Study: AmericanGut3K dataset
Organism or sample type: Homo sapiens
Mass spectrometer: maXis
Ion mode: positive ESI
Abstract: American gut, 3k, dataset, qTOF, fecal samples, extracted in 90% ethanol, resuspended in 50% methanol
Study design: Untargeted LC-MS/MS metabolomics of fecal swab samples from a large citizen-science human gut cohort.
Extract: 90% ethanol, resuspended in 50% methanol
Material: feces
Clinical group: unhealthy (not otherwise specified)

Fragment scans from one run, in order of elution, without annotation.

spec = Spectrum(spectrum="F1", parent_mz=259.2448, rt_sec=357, masses=np.array([212.2361, 230.2466, 231.2497, 240.2306, 241.2321, 259.2441]), heights=np.array([73, 1000, 184, 324, 66, 407]))

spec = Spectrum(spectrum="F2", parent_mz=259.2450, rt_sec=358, masses=np.array([212.2368, 230.2465, 231.2508, 240.2323, 259.2466]), heights=np.array([109, 1000, 143, 368, 237]))

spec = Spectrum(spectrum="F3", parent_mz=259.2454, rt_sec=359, masses=np.array([212.2379, 230.2473, 231.2499, 240.2326, 259.2441]), heights=np.array([116, 1000, 143, 369, 282]))

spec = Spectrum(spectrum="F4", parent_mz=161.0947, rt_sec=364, masses=np.array([93.0689, 95.0438, 121.0628, 129.0663, 131.0497, 133.0657, 133.1031, 143.0788, 146.0712, 161.0953]), heights=np.array([38, 33, 48, 69, 104, 44, 159, 72, 119, 1000]))

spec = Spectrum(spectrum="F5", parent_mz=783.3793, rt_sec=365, masses=np.array([177.1147, 419.2741, 483.2746, 541.3148, 543.2929, 602.3278, 722.3807, 723.3588, 781.4040, 783.3869]), heights=np.array([113, 98, 110, 132, 160, 89, 98, 370, 653, 1000]))

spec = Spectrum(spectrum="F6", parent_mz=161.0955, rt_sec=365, masses=np.array([128.0611, 131.0491, 146.0698, 146.9446, 159.0804, 161.0928]), heights=np.array([103, 39, 97, 72, 48, 1000]))

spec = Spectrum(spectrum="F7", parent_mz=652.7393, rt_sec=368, masses=np.array([89.0580, 133.0847, 144.0754, 177.1106, 221.1379, 291.2307, 645.4045, 650.7488, 651.0845, 652.7318]), heights=np.array([1000, 951, 430, 379, 399, 363, 354, 965, 640, 915]))

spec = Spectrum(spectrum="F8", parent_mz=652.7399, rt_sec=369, masses=np.array([89.0583, 133.0845, 177.1104, 210.1161, 221.1393, 645.0778, 645.4055, 650.7479, 651.0800, 652.7372]), heights=np.array([771, 1000, 845, 299, 294, 321, 411, 660, 827, 934]))

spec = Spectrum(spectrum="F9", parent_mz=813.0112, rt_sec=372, masses=np.array([87.0428, 89.0583, 133.0846, 177.1108, 221.1356, 247.2029, 291.2307, 810.5336, 811.0384, 813.0114]), heights=np.array([112, 286, 463, 216, 114, 210, 196, 806, 729, 1000]))

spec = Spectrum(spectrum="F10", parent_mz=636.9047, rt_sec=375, masses=np.array([89.0580, 133.0848, 177.1117, 221.1373, 247.2036, 291.2308, 628.3922, 634.4312, 634.9312, 636.9047]), heights=np.array([412, 633, 563, 228, 215, 310, 271, 459, 310, 1000]))

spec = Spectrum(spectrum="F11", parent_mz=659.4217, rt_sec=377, masses=np.array([89.0581, 121.0647, 133.0847, 177.1116, 247.2050, 291.2316, 650.4064, 656.4434, 656.9435, 659.4207]), heights=np.array([478, 222, 607, 482, 222, 305, 243, 515, 271, 1000]))

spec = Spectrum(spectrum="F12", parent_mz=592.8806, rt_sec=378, masses=np.array([89.0590, 133.0847, 177.1113, 291.2310, 581.8882, 582.3929, 584.3690, 584.8694, 590.4051, 592.8817]), heights=np.array([580, 559, 418, 231, 217, 213, 405, 268, 217, 1000]))

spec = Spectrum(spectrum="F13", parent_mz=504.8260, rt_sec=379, masses=np.array([85.0995, 89.0590, 121.0627, 127.1456, 133.0841, 165.0876, 166.0886, 177.1106, 199.1262, 496.3180]), heights=np.array([576, 942, 398, 409, 1000, 490, 428, 479, 443, 496]))

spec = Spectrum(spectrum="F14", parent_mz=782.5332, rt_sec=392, masses=np.array([89.0589, 133.0864, 221.1436, 778.5769, 779.4277, 779.4592, 779.5885, 780.5583, 781.0284, 782.5341]), heights=np.array([21, 36, 15, 40, 13, 16, 28, 26, 19, 1000]))

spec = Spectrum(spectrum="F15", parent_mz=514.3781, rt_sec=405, masses=np.array([89.0592, 117.0885, 133.0839, 134.0879, 166.0862, 177.1093, 210.1134, 232.1309, 417.2365, 508.3428]), heights=np.array([825, 478, 1000, 331, 503, 625, 331, 444, 363, 978]))

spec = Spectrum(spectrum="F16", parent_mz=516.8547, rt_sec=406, masses=np.array([89.0581, 133.0841, 177.1094, 210.1146, 301.2198, 417.2363, 505.8589, 508.3424, 508.8500, 516.8569]), heights=np.array([1000, 913, 471, 272, 241, 379, 227, 438, 432, 471]))

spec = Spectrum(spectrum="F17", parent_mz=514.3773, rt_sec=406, masses=np.array([89.0583, 117.0896, 133.0838, 144.0771, 177.1120, 188.1024, 221.1370, 505.8615, 506.3665, 508.3426]), heights=np.array([940, 415, 1000, 339, 462, 299, 275, 333, 272, 824]))

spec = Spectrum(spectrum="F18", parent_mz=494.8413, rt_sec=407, masses=np.array([89.0585, 133.0848, 166.0894, 177.1108, 210.1148, 254.1422, 395.2262, 483.8549, 486.3285, 486.8299]), heights=np.array([633, 1000, 332, 398, 373, 332, 422, 369, 603, 448]))

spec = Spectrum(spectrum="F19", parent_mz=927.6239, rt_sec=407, masses=np.array([89.0584, 133.0841, 685.3986, 923.4908, 923.6796, 924.4954, 924.6241, 924.6782, 925.4832, 927.6240]), heights=np.array([41, 46, 46, 72, 131, 38, 37, 62, 255, 1000]))

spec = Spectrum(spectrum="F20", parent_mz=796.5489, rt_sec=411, masses=np.array([255.2331, 792.6001, 793.4831, 793.6021, 794.5565, 796.5496]), heights=np.array([29, 35, 14, 28, 13, 1000]))

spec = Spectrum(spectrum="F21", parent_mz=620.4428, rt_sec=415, masses=np.array([245.9354, 287.9489, 289.9422, 393.9699, 455.9839, 475.9931, 477.9881, 540.0068, 558.0142, 620.4424]), heights=np.array([29, 30, 29, 40, 33, 55, 38, 85, 34, 1000]))

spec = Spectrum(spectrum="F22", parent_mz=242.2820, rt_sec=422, masses=np.array([85.1005, 240.0508, 242.2827]), heights=np.array([38, 6, 1000]))

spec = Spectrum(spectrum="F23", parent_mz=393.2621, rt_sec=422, masses=np.array([85.1017, 89.0583, 133.0872, 195.1198, 196.1271, 278.0516, 377.3251, 378.3254, 393.2628]), heights=np.array([83, 167, 95, 357, 42, 57, 1000, 187, 323]))

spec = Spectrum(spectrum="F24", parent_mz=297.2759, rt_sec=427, masses=np.array([87.0435, 88.0671, 121.1012, 123.1146, 125.1312, 135.1179, 172.1404, 233.8919, 256.2744, 261.2531]), heights=np.array([975, 732, 634, 658, 707, 707, 732, 1000, 878, 683]))

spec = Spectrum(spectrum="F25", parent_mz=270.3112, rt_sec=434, masses=np.array([85.0967, 109.0993, 148.0866, 171.1428, 228.1183, 228.2343, 229.2116, 230.1217]), heights=np.array([252, 243, 187, 224, 290, 1000, 196, 178]))

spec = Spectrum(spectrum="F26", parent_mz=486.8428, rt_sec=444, masses=np.array([89.0592, 133.0842, 177.1117, 188.1033, 221.1383, 232.1288, 362.2267, 373.2149, 478.3326, 478.8300]), heights=np.array([613, 750, 1000, 334, 363, 318, 322, 771, 306, 348]))

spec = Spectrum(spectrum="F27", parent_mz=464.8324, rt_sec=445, masses=np.array([89.0580, 102.0679, 133.0849, 166.0910, 177.1109, 188.1007, 221.1406, 351.2050, 371.2265, 456.3217]), heights=np.array([1000, 196, 543, 331, 500, 377, 288, 270, 135, 411]))

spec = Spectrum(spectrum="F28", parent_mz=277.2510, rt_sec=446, masses=np.array([81.0294, 84.0501, 95.0471, 96.0532, 109.0506, 119.0819, 122.1035, 175.1438, 248.8336, 277.2494]), heights=np.array([77, 77, 383, 69, 50, 82, 55, 50, 63, 1000]))

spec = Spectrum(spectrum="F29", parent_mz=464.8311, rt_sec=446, masses=np.array([89.0584, 133.0835, 177.1099, 188.0993, 210.1153, 351.2018, 351.6930, 456.3141, 456.8256, 462.4109]), heights=np.array([1000, 975, 487, 355, 934, 472, 320, 294, 574, 264]))

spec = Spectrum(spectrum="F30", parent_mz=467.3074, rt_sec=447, masses=np.array([89.0584, 90.0630, 133.0852, 144.0764, 166.0887, 177.1117, 254.1430, 283.2600, 351.2018, 467.3102]), heights=np.array([314, 106, 128, 79, 133, 126, 92, 108, 191, 1000]))

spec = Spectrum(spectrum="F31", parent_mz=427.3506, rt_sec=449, masses=np.array([165.0901, 174.1090, 212.1329, 230.1580, 261.2562, 322.3173, 336.0618, 345.2421, 425.2911, 425.3557]), heights=np.array([753, 659, 482, 377, 341, 377, 353, 694, 1000, 788]))

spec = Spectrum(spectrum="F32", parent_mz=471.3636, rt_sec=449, masses=np.array([84.0795, 166.0921, 241.1560, 303.1016, 322.3091, 333.2780, 423.3265, 467.4044, 469.3179, 471.3662]), heights=np.array([48, 68, 48, 63, 52, 43, 57, 48, 178, 1000]))

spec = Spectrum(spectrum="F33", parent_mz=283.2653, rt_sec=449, masses=np.array([101.0600, 125.0991, 140.9584, 161.1391, 241.8738, 242.2520, 242.2915, 283.2621]), heights=np.array([79, 61, 106, 55, 82, 45, 50, 1000]))

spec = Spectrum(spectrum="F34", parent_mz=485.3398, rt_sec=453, masses=np.array([108.0729, 133.0799, 133.1054, 213.0774, 215.1229, 256.2727, 265.1666, 428.3431, 482.3282, 485.3447]), heights=np.array([40, 31, 33, 52, 32, 30, 34, 39, 40, 1000]))

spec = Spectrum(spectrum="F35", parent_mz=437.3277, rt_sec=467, masses=np.array([89.0596, 98.9826, 115.0822, 116.9945, 199.1329, 267.1716, 279.2475, 435.1668, 435.3103, 437.3258]), heights=np.array([46, 1000, 65, 63, 42, 79, 50, 55, 67, 917]))

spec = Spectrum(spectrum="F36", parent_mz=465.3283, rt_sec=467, masses=np.array([121.1027, 125.1345, 133.1030, 199.1340, 262.1119, 287.2100, 345.2682, 405.2982, 406.2994, 430.2377]), heights=np.array([243, 270, 261, 426, 235, 278, 696, 1000, 383, 330]))

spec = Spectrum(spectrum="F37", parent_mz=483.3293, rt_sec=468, masses=np.array([98.9809, 177.1596, 214.1619, 239.1534, 265.2644, 464.2782, 464.4010, 478.5850, 481.3485, 483.3351]), heights=np.array([42, 50, 47, 48, 56, 60, 46, 47, 1000, 182]))

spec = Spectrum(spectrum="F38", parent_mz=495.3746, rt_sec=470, masses=np.array([89.0571, 94.0686, 133.0847, 285.1879, 299.2874, 381.2967, 441.3566, 477.3801, 478.3752, 493.3622]), heights=np.array([394, 422, 1000, 523, 422, 330, 358, 963, 789, 376]))

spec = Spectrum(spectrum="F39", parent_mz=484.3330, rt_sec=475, masses=np.array([85.1011, 94.1137, 117.0904, 129.1296, 133.0837, 221.1373, 231.1662, 311.2949, 312.3090, 481.3446]), heights=np.array([54, 68, 253, 61, 104, 54, 66, 1000, 82, 124]))

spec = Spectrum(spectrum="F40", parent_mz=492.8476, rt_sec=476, masses=np.array([89.0577, 98.9831, 133.0858, 173.0242, 177.1094, 283.2158, 297.2770, 298.2824, 311.2923, 312.2935]), heights=np.array([317, 78, 194, 51, 57, 58, 195, 75, 1000, 151]))

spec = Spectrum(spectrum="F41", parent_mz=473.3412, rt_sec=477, masses=np.array([87.0440, 89.0572, 133.0870, 155.0986, 311.2556, 311.2932, 312.3003, 470.3588, 471.3360, 471.3620]), heights=np.array([145, 120, 247, 92, 93, 1000, 298, 92, 105, 153]))

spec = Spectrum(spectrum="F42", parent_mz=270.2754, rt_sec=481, masses=np.array([85.1014, 97.0996, 141.1207, 184.8790, 247.8694, 268.3090, 268.3375, 270.2775]), heights=np.array([67, 69, 63, 69, 48, 60, 48, 1000]))

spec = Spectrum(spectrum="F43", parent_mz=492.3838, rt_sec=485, masses=np.array([99.0803, 133.1034, 144.0845, 283.2624, 311.1782, 311.2926, 312.2957, 313.2965, 352.2036, 464.9101]), heights=np.array([167, 101, 120, 122, 82, 1000, 249, 101, 75, 106]))

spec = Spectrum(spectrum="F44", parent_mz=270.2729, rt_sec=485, masses=np.array([84.0804, 98.9839, 252.2004, 252.2747]), heights=np.array([643, 786, 965, 1000]))

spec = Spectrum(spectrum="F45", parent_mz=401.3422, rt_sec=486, masses=np.array([86.0949, 123.1167, 157.1021, 267.2089, 304.2785, 309.3015, 311.2884, 383.3271, 399.2968, 401.3424]), heights=np.array([95, 107, 151, 83, 107, 89, 104, 83, 220, 1000]))

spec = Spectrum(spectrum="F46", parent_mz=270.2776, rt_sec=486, masses=np.array([85.1012, 270.2814]), heights=np.array([51, 1000]))

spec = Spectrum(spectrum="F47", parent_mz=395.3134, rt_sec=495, masses=np.array([123.1158, 147.1000, 149.1338, 151.1416, 200.1758, 207.2060, 221.1121, 393.2056, 393.3353, 395.3112]), heights=np.array([58, 64, 116, 66, 69, 69, 55, 58, 66, 1000]))

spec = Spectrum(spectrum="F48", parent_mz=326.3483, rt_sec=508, masses=np.array([284.2940, 285.2993, 324.3303]), heights=np.array([1000, 216, 54]))

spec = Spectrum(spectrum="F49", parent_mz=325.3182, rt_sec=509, masses=np.array([284.2935, 285.2964]), heights=np.array([1000, 175]))

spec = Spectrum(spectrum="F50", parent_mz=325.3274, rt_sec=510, masses=np.array([284.2944, 285.3018]), heights=np.array([1000, 102]))

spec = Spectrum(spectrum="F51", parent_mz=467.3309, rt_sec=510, masses=np.array([98.9809, 107.0730, 177.1156, 227.0376, 256.1733, 264.2696, 302.0598, 345.3518, 418.3755, 467.3320]), heights=np.array([89, 87, 69, 59, 54, 52, 63, 61, 61, 1000]))

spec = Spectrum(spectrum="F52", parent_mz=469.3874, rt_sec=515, masses=np.array([109.0979, 178.1160, 219.1754, 285.0894, 422.3450, 452.4239, 466.5376, 467.3390, 467.5218, 469.3865]), heights=np.array([23, 26, 24, 32, 27, 24, 132, 71, 39, 1000]))

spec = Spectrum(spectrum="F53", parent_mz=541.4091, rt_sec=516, masses=np.array([257.1346, 282.2720, 283.2823, 313.3001, 538.3774, 538.5406, 538.8728, 539.3839, 539.5252, 541.4081]), heights=np.array([45, 104, 118, 43, 125, 76, 140, 59, 46, 1000]))

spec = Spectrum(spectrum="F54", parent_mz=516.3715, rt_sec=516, masses=np.array([97.0608, 117.0892, 118.0839, 221.1415, 233.1718, 235.1860, 311.2859, 513.3425, 513.4102, 514.4135]), heights=np.array([44, 125, 49, 47, 47, 49, 114, 48, 1000, 466]))

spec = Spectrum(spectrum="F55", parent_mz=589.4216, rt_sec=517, masses=np.array([85.0996, 117.0910, 156.1030, 215.1273, 279.2072, 310.3059, 311.2966, 586.4335, 587.4051, 589.4155]), heights=np.array([492, 538, 305, 340, 371, 467, 604, 584, 401, 1000]))

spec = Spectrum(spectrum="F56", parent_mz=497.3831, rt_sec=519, masses=np.array([89.0562, 95.0823, 98.9842, 123.1177, 163.1442, 175.1362, 494.5696, 495.3144, 495.5623, 497.3806]), heights=np.array([48, 57, 186, 46, 48, 51, 276, 51, 272, 1000]))

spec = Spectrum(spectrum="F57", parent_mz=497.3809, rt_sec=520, masses=np.array([87.0425, 89.0592, 98.9832, 131.1021, 215.1252, 283.2848, 338.2802, 494.5633, 495.5703, 497.3814]), heights=np.array([147, 134, 719, 107, 112, 102, 131, 513, 297, 1000]))

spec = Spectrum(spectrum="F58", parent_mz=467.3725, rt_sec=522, masses=np.array([85.1040, 98.9833, 100.9818, 353.7953, 381.3347, 409.3588, 450.3990, 451.4869, 464.2159, 467.3696]), heights=np.array([30, 141, 30, 38, 30, 34, 35, 33, 31, 1000]))

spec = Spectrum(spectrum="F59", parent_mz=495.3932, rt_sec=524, masses=np.array([98.9830, 267.1698, 435.3544, 436.3564, 457.3407]), heights=np.array([1000, 140, 145, 41, 74]))

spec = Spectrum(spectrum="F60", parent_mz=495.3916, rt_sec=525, masses=np.array([98.9831, 267.1690, 435.3611, 436.3717, 457.3454]), heights=np.array([1000, 189, 213, 47, 78]))

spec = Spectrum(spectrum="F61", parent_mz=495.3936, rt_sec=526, masses=np.array([98.9831, 267.1708, 435.3617, 436.3641, 457.3405]), heights=np.array([1000, 161, 151, 101, 42]))

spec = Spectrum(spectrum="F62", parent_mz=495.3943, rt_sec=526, masses=np.array([98.9832, 267.1700, 435.3609, 436.3602, 457.3424]), heights=np.array([1000, 174, 220, 60, 102]))

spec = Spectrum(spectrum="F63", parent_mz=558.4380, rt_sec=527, masses=np.array([87.0443, 124.0858, 125.0892, 128.0698, 185.1174, 515.3250, 541.2501, 555.4207, 556.4208]), heights=np.array([101, 1000, 121, 40, 45, 40, 55, 598, 298]))

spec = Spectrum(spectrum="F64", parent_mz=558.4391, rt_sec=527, masses=np.array([87.0460, 98.9792, 117.0931, 123.0921, 124.0854, 125.0906, 291.2088, 555.4172, 556.3710, 556.4115]), heights=np.array([86, 100, 73, 80, 1000, 123, 80, 576, 71, 106]))

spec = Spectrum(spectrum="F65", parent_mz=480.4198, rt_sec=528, masses=np.array([87.0441, 98.9827, 100.9872, 264.2677, 267.1723, 268.1745, 436.3600, 464.4460]), heights=np.array([57, 1000, 52, 73, 120, 69, 135, 55]))

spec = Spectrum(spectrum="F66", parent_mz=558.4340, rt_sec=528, masses=np.array([98.9799, 124.0854, 125.0851, 186.1231, 187.1183, 373.0802, 555.4221, 556.3770, 556.4285]), heights=np.array([69, 1000, 53, 70, 45, 43, 179, 77, 55]))

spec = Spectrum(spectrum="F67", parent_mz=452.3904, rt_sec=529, masses=np.array([98.9833, 116.9935, 117.0891, 127.1442, 187.0410, 223.1029, 267.1728, 359.8727, 435.3566, 435.9252]), heights=np.array([1000, 107, 159, 55, 93, 54, 184, 77, 154, 50]))

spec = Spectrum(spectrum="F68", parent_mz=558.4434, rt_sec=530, masses=np.array([87.0453, 117.0892, 124.0861, 125.0869, 157.1040, 175.1334, 233.1745, 244.1651, 555.4236, 556.3691]), heights=np.array([91, 126, 1000, 149, 82, 101, 81, 71, 169, 99]))

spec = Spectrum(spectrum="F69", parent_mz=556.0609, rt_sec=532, masses=np.array([81.0299, 87.0453, 117.0881, 124.0856, 125.0897, 175.1310, 186.1222, 204.1497, 233.1749, 554.4225]), heights=np.array([71, 111, 469, 1000, 82, 283, 248, 67, 141, 117]))

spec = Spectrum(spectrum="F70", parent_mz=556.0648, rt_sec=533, masses=np.array([98.9828, 117.0902, 124.0854, 175.1311, 215.1435, 221.1571, 233.1770, 244.1655, 273.1841, 554.4203]), heights=np.array([118, 560, 1000, 105, 105, 111, 185, 165, 89, 198]))

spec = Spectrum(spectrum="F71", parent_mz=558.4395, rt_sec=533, masses=np.array([81.0309, 117.0906, 124.0852, 157.1033, 175.1328, 186.1246, 215.1420, 234.1769, 371.2453, 556.4521]), heights=np.array([61, 349, 1000, 63, 120, 136, 81, 74, 72, 60]))

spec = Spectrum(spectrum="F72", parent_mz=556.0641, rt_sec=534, masses=np.array([98.9834, 115.0725, 117.0882, 124.0858, 175.1332, 186.1272, 204.1606, 215.1412, 233.1735, 291.2149]), heights=np.array([71, 63, 411, 1000, 158, 119, 78, 164, 175, 169]))

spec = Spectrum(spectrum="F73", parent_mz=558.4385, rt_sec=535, masses=np.array([81.0314, 87.0441, 99.0762, 117.0885, 124.0857, 125.0940, 175.1318, 186.1270, 233.1729, 291.2156]), heights=np.array([108, 86, 48, 224, 1000, 44, 124, 107, 118, 74]))

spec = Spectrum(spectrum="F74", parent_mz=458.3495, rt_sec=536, masses=np.array([149.1214, 161.9986, 163.0972, 187.0419, 190.9004, 199.1861, 286.8624, 289.1559, 342.2603, 458.3429]), heights=np.array([77, 70, 73, 143, 160, 98, 80, 108, 91, 1000]))

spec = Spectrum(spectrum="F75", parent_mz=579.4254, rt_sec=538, masses=np.array([98.0682, 102.1257, 111.1158, 160.1265, 175.1507, 215.1461, 298.2944, 493.3225, 539.2959, 579.4224]), heights=np.array([88, 98, 124, 108, 88, 90, 90, 82, 90, 1000]))

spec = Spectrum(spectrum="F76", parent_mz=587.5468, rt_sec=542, masses=np.array([117.0874, 175.1326, 186.1183, 233.1666, 273.2045, 340.9159, 585.3875, 585.4710, 586.0446, 587.5486]), heights=np.array([434, 143, 140, 187, 126, 118, 118, 333, 126, 1000]))

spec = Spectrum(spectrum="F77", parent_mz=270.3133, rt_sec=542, masses=np.array([129.1104, 149.0916, 214.0772, 253.1239, 270.3149]), heights=np.array([48, 48, 76, 55, 1000]))

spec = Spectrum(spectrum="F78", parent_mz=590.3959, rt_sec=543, masses=np.array([117.0871, 175.1315, 311.2931, 531.2468, 587.3049, 587.3903, 587.5449, 588.3839, 588.5466, 590.4001]), heights=np.array([198, 116, 116, 107, 120, 158, 1000, 141, 347, 301]))

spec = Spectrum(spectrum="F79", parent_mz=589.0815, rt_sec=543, masses=np.array([117.0904, 118.0999, 175.1310, 233.1749, 291.2215, 310.2934, 338.3514, 586.0418, 587.4036, 587.5504]), heights=np.array([296, 106, 93, 106, 104, 104, 93, 95, 197, 1000]))

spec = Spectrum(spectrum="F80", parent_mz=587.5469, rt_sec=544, masses=np.array([161.1199, 175.1315, 204.1563, 259.0738, 291.2136, 302.2157, 312.3270, 313.1953, 585.4598, 587.5488]), heights=np.array([106, 203, 119, 160, 132, 96, 96, 106, 256, 1000]))

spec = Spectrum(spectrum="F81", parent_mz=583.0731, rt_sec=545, masses=np.array([81.0309, 99.0782, 117.0886, 146.1116, 186.1240, 282.2773, 302.7052, 408.2537, 558.0101, 580.2426]), heights=np.array([257, 194, 1000, 238, 203, 238, 244, 194, 181, 289]))

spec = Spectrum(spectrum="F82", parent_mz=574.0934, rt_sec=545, masses=np.array([87.0412, 117.0887, 175.1305, 186.1224, 215.1449, 233.1681, 291.2125, 302.2073, 381.2570, 571.4166]), heights=np.array([246, 1000, 357, 255, 229, 249, 224, 227, 176, 207]))

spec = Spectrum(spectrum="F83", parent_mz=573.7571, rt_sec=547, masses=np.array([81.0303, 117.0910, 166.1339, 175.1339, 186.1245, 244.1688, 291.2192, 351.2631, 371.2365, 571.4600]), heights=np.array([312, 1000, 138, 712, 339, 136, 324, 136, 194, 157]))

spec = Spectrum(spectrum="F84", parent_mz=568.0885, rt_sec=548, masses=np.array([281.2968, 282.2783, 283.2827, 299.3029, 309.3240, 310.3098, 311.3105, 327.3362, 565.5667, 566.5726]), heights=np.array([177, 1000, 207, 133, 156, 729, 239, 179, 882, 402]))

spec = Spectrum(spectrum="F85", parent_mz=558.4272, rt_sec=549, masses=np.array([124.0859, 125.0912, 556.3575, 556.4069]), heights=np.array([1000, 104, 95, 65]))

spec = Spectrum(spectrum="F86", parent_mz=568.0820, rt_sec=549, masses=np.array([117.0904, 281.2913, 282.2793, 283.2800, 299.3047, 309.3254, 310.3099, 311.3114, 565.5675, 566.5680]), heights=np.array([130, 181, 1000, 171, 147, 152, 941, 263, 855, 483]))

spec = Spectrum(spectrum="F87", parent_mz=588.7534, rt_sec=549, masses=np.array([81.0311, 87.0416, 117.0864, 175.1326, 193.1180, 233.1709, 247.8283, 248.1654, 585.4385, 586.0494]), heights=np.array([641, 1000, 705, 500, 487, 616, 551, 756, 526, 526]))

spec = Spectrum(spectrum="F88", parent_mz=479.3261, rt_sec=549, masses=np.array([98.9831, 267.1716, 435.3596, 436.3633, 479.3228]), heights=np.array([1000, 144, 120, 51, 79]))

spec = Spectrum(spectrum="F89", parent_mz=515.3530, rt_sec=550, masses=np.array([84.0419, 98.9813, 117.0785, 176.9595, 233.1937, 237.1483, 431.3473, 471.3263, 512.3544, 515.3563]), heights=np.array([94, 119, 82, 139, 82, 68, 116, 75, 71, 1000]))

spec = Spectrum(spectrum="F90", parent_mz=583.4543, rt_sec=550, masses=np.array([115.0739, 117.0895, 175.1298, 233.1752, 244.1731, 273.1892, 558.0237, 563.5556, 581.2575, 583.4539]), heights=np.array([31, 83, 27, 33, 31, 32, 27, 33, 25, 1000]))

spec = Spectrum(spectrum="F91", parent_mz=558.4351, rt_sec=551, masses=np.array([87.0435, 98.9830, 124.0865, 125.0920, 367.3604, 521.5782]), heights=np.array([43, 156, 1000, 87, 150, 45]))

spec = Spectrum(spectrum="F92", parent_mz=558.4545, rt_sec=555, masses=np.array([87.0456, 124.0388, 124.0861, 133.0890, 221.1382, 268.2679, 313.2450, 518.6030, 539.2487, 555.3817]), heights=np.array([121, 52, 1000, 48, 45, 53, 44, 52, 62, 76]))

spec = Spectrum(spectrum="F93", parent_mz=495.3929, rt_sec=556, masses=np.array([98.9835, 187.0350, 267.1732, 268.1718, 435.3604, 436.3654, 457.3439]), heights=np.array([1000, 50, 164, 42, 296, 45, 67]))

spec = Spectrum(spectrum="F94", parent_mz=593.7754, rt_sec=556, masses=np.array([117.0888, 175.1330, 186.1247, 204.1561, 215.1476, 233.1720, 299.7402, 310.3073, 327.3381, 590.3898]), heights=np.array([1000, 469, 290, 206, 177, 255, 142, 185, 231, 185]))

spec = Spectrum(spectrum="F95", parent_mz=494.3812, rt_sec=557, masses=np.array([98.9830, 116.9937, 267.1709, 435.3597, 453.3292, 457.3405]), heights=np.array([1000, 43, 190, 188, 83, 41]))

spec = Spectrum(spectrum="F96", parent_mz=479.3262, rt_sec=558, masses=np.array([98.9831, 267.1709, 435.3586, 436.3642, 479.3206]), heights=np.array([1000, 164, 121, 52, 124]))

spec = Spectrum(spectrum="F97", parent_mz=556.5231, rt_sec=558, masses=np.array([87.0417, 98.9833, 124.0858, 133.0882, 270.2854, 435.3569, 538.5167, 539.5145, 553.4283, 554.4229]), heights=np.array([60, 69, 1000, 58, 87, 58, 73, 84, 52, 128]))

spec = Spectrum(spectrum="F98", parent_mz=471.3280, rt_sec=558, masses=np.array([98.9842, 172.1187, 300.9618, 368.3530, 422.8310, 468.2225, 468.3172, 469.2822, 469.3363, 471.3257]), heights=np.array([300, 84, 71, 119, 71, 84, 84, 84, 90, 1000]))

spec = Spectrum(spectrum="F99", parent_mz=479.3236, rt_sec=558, masses=np.array([98.9830, 267.1709, 435.3628, 479.3251]), heights=np.array([1000, 133, 96, 159]))

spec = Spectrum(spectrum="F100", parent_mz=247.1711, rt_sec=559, masses=np.array([124.0862, 125.0709, 125.0868, 148.0876, 165.1117, 247.1699]), heights=np.array([1000, 46, 62, 157, 137, 131]))

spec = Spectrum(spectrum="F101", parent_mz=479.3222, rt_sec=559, masses=np.array([98.9829, 267.1709, 435.3574, 436.3636, 479.3267]), heights=np.array([1000, 149, 134, 69, 200]))

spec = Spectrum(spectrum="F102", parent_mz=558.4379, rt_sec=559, masses=np.array([98.9836, 117.0929, 123.0903, 124.0857, 125.0857, 207.1242, 538.5129, 555.4492, 556.5352]), heights=np.array([62, 46, 86, 1000, 79, 47, 44, 73, 50]))

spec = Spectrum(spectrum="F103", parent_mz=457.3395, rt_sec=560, masses=np.array([98.0343, 98.9849, 198.1877, 289.1541, 338.3299, 398.0396, 436.4214, 455.3389, 455.4239, 457.3412]), heights=np.array([15, 13, 14, 13, 19, 17, 19, 25, 18, 1000]))

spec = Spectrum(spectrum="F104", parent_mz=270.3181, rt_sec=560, masses=np.array([85.0964, 115.0607, 156.0116, 189.0890, 230.1363, 252.1926]), heights=np.array([969, 812, 875, 594, 1000, 906]))

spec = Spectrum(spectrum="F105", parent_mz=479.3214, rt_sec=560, masses=np.array([98.9831, 267.1716, 435.3585, 436.3621, 479.3255]), heights=np.array([1000, 76, 144, 51, 172]))

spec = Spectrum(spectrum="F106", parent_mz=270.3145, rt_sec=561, masses=np.array([97.1002, 186.0519, 187.9987, 252.1716, 252.1973, 270.3128]), heights=np.array([29, 22, 25, 17, 45, 1000]))

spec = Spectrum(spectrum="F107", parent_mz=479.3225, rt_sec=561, masses=np.array([98.9831, 267.1714, 435.3592, 436.3651, 479.3238]), heights=np.array([1000, 136, 84, 45, 200]))

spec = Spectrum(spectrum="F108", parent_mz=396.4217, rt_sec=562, masses=np.array([87.0451, 89.0567, 132.0986, 200.2029, 257.2629, 308.0342, 318.2559, 338.1659, 351.1929, 364.4321]), heights=np.array([871, 613, 742, 967, 871, 807, 742, 613, 839, 1000]))

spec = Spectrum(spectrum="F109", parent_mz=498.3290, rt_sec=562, masses=np.array([87.0431, 98.9836, 267.1685, 268.1777, 435.3566, 436.3667, 457.3416, 458.3405, 495.5544, 496.3334]), heights=np.array([222, 1000, 202, 63, 223, 143, 452, 121, 92, 47]))

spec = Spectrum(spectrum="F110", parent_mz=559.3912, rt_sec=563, masses=np.array([98.9829, 124.0343, 124.0862, 270.2711, 538.5219, 556.5275, 557.3657, 557.5285]), heights=np.array([179, 58, 1000, 96, 57, 116, 98, 83]))

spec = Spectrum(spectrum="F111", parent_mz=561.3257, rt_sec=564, masses=np.array([98.9829, 124.0857, 125.0863, 281.2943, 282.2737, 310.3141, 435.3593, 559.3856, 559.5182, 561.3259]), heights=np.array([118, 1000, 153, 102, 351, 214, 146, 519, 144, 443]))

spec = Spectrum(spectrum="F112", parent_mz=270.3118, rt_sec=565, masses=np.array([85.0635, 85.0995, 100.9854, 165.0904, 189.0734, 231.1133, 254.1653, 268.2674, 270.3137]), heights=np.array([32, 73, 26, 30, 43, 22, 29, 29, 1000]))

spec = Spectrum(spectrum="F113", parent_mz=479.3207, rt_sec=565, masses=np.array([98.9833, 267.1716, 435.3590, 436.3622, 479.3225]), heights=np.array([1000, 120, 116, 77, 304]))

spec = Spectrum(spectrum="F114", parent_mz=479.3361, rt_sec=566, masses=np.array([98.9829, 116.9924, 267.1712, 435.3601, 436.3613]), heights=np.array([1000, 79, 140, 122, 54]))

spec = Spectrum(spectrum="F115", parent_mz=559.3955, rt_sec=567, masses=np.array([117.0012, 124.0855, 125.0890, 126.0652, 435.3523, 538.5203, 539.5186, 556.3867, 556.5250, 557.5530]), heights=np.array([60, 1000, 109, 65, 67, 65, 60, 60, 119, 60]))

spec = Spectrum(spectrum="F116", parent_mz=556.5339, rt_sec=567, masses=np.array([87.0455, 124.0863, 266.2825, 268.2631, 282.2774, 538.5385, 553.3713, 553.4468, 554.4318, 556.5336]), heights=np.array([94, 1000, 76, 84, 76, 78, 105, 84, 217, 128]))

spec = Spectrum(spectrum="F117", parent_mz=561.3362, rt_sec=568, masses=np.array([98.9810, 124.0852, 125.0889, 264.2682, 282.2737, 310.3082, 515.3221, 559.3323, 559.3773, 559.5146]), heights=np.array([109, 1000, 286, 228, 212, 323, 100, 82, 460, 150]))

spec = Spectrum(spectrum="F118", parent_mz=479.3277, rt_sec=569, masses=np.array([98.9831, 116.9941, 267.1701, 435.3616, 436.3651, 479.3257]), heights=np.array([1000, 41, 126, 170, 74, 498]))
